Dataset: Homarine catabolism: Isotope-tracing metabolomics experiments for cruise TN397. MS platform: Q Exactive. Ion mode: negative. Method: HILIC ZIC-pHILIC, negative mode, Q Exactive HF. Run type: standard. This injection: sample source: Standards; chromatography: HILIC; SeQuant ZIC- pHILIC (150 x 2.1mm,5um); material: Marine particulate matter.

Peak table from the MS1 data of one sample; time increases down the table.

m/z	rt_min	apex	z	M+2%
94.004	1.47	1.4e5	-	-
218.105	1.47	1.0e5	-	-
101.035	1.47	1.0e5	-	-
110.071	1.47	1.0e5	-	-
178.073	1.47	8.5e4	-	-
137.054	1.47	7.4e4	-	-
197.083	1.47	7.4e4	-	-
147.056	1.47	7.2e4	-	-
172.070	1.47	6.9e4	-	-
123.038	1.47	6.6e4	-	-
139.062	1.47	6.6e4	-	-
205.073	1.47	5.9e4	-	-
129.045	1.47	4.6e4	-	-
171.138	1.49	7.8e4	-	-
66.017	1.50	7.9e4	-	-
129.091	1.50	7.2e4	-	-
96.019	1.50	5.3e4	-	-
160.070	1.50	4.6e4	-	-
204.089	1.53	1.2e5	-	-
128.009	1.53	5.3e4	-	-
311.169	1.53	4.3e4	-	-
143.082	1.53	4.1e4	-	-
157.123	1.55	4.1e5	1	-
61.018	1.55	3.7e5	-	-
85.040	1.55	1.1e5	-	-
221.155	1.55	7.5e4	-	-
187.073	1.56	1.0e5	-	-
189.089	1.56	7.7e4	-	-
105.983	1.56	7.0e4	-	-
192.089	1.56	6.7e4	-	-
80.916	1.56	5.8e4	-	-
83.032	1.56	5.5e4	-	-
97.051	1.56	4.4e4	-	-
224.094	1.59	7.0e4	-	-
137.071	1.59	6.9e4	-	-
170.047	1.59	6.5e4	-	-
187.081	1.59	5.3e4	-	-
125.046	1.59	4.9e4	-	-
183.067	1.62	1.6e5	-	-
149.009	1.62	8.5e4	-	-
240.100	1.62	5.1e4	-	-
78.918	1.62	5.0e4	-	-
141.066	1.62	4.6e4	-	-
148.070	1.62	4.3e4	-	-
91.018	1.64	4.9e5	-	-
143.107	1.64	2.7e5	-	-
95.975	1.64	8.1e4	-	-
172.051	1.64	5.5e4	-	-
166.040	1.65	8.1e4	-	-
131.043	1.65	7.9e4	-	-
153.019	1.67	3.3e5	-	-
228.089	1.67	1.1e5	-	-
96.019	1.67	7.0e4	-	-
124.059	1.67	6.4e4	-	-
217.084	1.67	5.6e4	-	-
61.043	1.67	4.7e4	-	-
149.035	1.67	4.3e4	-	-
80.011	1.67	4.3e4	-	-
197.045	1.67	3.9e4	-	-
161.083	1.69	2.7e5	-	-
117.045	1.69	1.1e5	-	-
146.055	1.69	1.1e5	-	-
211.074	1.69	8.9e4	-	-
126.030	1.69	5.9e4	-	-
151.070	1.69	5.8e4	-	-
187.098	1.69	5.7e4	-	-
79.956	1.69	5.2e4	-	-
105.032	1.69	3.9e4	-	-
113.035	1.70	1.9e5	-	-
235.121	1.70	9.4e4	-	-
121.059	1.70	9.4e4	-	-
93.028	1.70	9.1e4	-	-
227.105	1.70	8.9e4	-	-
141.001	1.70	7.8e4	-	-
122.054	1.70	7.0e4	-	-
116.034	1.70	6.4e4	-	-
207.088	1.70	4.7e4	-	-
146.024	1.70	4.6e4	-	-
173.058	1.70	4.6e4	-	-
115.003	1.70	4.2e4	-	-
131.061	1.70	4.1e4	-	-
239.113	1.72	4.7e4	-	-
93.019	1.73	9.3e4	-	-
241.084	1.75	7.0e4	-	-
61.010	1.75	6.1e4	-	-
135.038	1.75	5.8e4	-	-
61.017	1.76	3.3e5	-	-
147.084	1.76	1.7e5	-	-
179.093	1.76	5.9e4	-	-
251.105	1.76	3.9e4	-	-
61.998	1.78	1.5e5	-	-
238.128	1.78	6.1e4	-	-
336.328	1.78	5.6e4	-	-
125.035	1.79	2.1e5	-	-
129.091	1.79	1.9e5	-	-
189.089	1.79	5.9e4	-	-
99.055	1.79	5.7e4	-	-
225.089	1.81	2.1e5	-	-
172.070	1.81	7.2e4	-	-
215.105	1.81	6.1e4	-	-
221.154	1.81	4.0e4	-	-
96.969	1.82	1.6e5	-	-
188.094	1.82	1.3e5	-	-
112.051	1.84	1.3e5	-	-
164.065	1.84	6.0e4	-	-
80.916	1.84	5.9e4	-	-
177.041	1.84	5.8e4	-	-
162.030	1.84	5.6e4	-	-
93.008	1.85	4.8e5	-	-
96.056	1.85	4.4e5	-	-
107.037	1.85	2.2e5	-	-
76.003	1.85	2.2e5	-	-
94.029	1.85	1.9e5	-	-
135.030	1.85	1.8e5	-	-
152.046	1.85	1.7e5	-	-
216.089	1.85	1.5e5	-	-
147.030	1.85	1.2e5	-	-
150.030	1.85	1.1e5	-	-
191.057	1.85	1.0e5	-	-
135.019	1.85	9.4e4	-	-
193.073	1.85	8.7e4	-	-
153.066	1.85	7.7e4	-	-
126.030	1.85	7.6e4	-	-
229.084	1.85	7.4e4	-	-
197.083	1.85	7.0e4	-	-
170.047	1.85	6.9e4	-	-
152.082	1.85	6.3e4	-	-
192.089	1.85	5.6e4	-	-
172.051	1.85	5.5e4	-	-
148.087	1.85	4.0e4	-	-
89.013	1.87	3.3e5	-	-
202.960	1.87	2.5e5	-	-
96.044	1.87	1.2e5	-	-
82.960	1.87	9.6e4	-	-
210.059	1.87	9.5e4	-	-
243.100	1.87	8.1e4	-	-
61.037	1.87	7.1e4	-	-
179.093	1.87	7.1e4	-	-
182.047	1.87	5.8e4	-	-
239.113	1.87	3.9e4	-	-
227.135	1.87	3.8e4	-	-
200.963	1.88	4.9e5	-	-
117.020	1.88	1.2e5	-	-
83.043	1.90	9.0e4	-	-
176.094	1.90	7.0e4	-	-
129.030	1.90	6.6e4	-	-
103.029	1.90	4.9e4	-	-
184.062	1.91	2.0e5	-	-
185.083	1.91	1.8e5	-	-
191.093	1.91	1.2e5	-	-
115.029	1.91	1.1e5	-	-
114.935	1.91	7.7e4	-	-
255.100	1.91	7.0e4	-	-
123.038	1.91	6.1e4	-	-
187.081	1.91	5.7e4	-	-
92.013	1.91	5.2e4	-	-
61.027	1.93	1.0e5	-	-
61.036	1.93	9.9e4	-	-
61.004	1.94	1.0e5	-	-
119.024	1.96	2.8e5	-	-
137.035	1.96	2.2e5	-	-
148.062	1.96	2.1e5	-	-
123.019	1.96	1.7e5	-	-
138.030	1.96	1.6e5	-	-
110.024	1.96	1.3e5	-	-
149.083	1.96	1.2e5	-	-
158.035	1.96	1.0e5	-	-
218.105	1.96	9.8e4	-	-
159.031	1.96	9.0e4	-	-
123.030	1.96	8.5e4	-	-
180.077	1.96	8.1e4	-	-
205.073	1.96	8.1e4	-	-
158.055	1.96	7.0e4	-	-
108.045	1.96	6.9e4	-	-
220.084	1.96	6.7e4	-	-
108.032	1.96	6.0e4	-	-
149.071	1.96	6.0e4	-	-
135.038	1.96	5.9e4	-	-
185.046	1.96	5.4e4	-	-
147.075	1.96	4.3e4	-	-
61.010	1.98	7.0e4	-	-
155.036	1.99	1.2e5	-	-
114.055	1.99	6.2e4	-	-
536.267	1.99	5.5e4	-	-
61.011	2.01	5.5e4	-	-
116.933	2.01	3.9e4	-	-
73.016	2.02	2.0e5	-	-
84.044	2.02	1.2e5	-	-
111.038	2.02	4.0e4	-	-
164.046	2.04	1.3e5	-	-
141.066	2.04	6.9e4	-	-
164.065	2.04	5.9e4	-	-
78.918	2.04	4.2e4	-	-
516.291	2.05	1.3e5	-	-
199.170	2.05	5.5e4	-	-
131.043	2.07	6.1e4	-	-
141.001	2.07	5.7e4	-	-
171.012	2.08	1.2e5	-	-
154.087	2.08	9.5e4	-	-
61.017	2.11	2.1e5	-	-
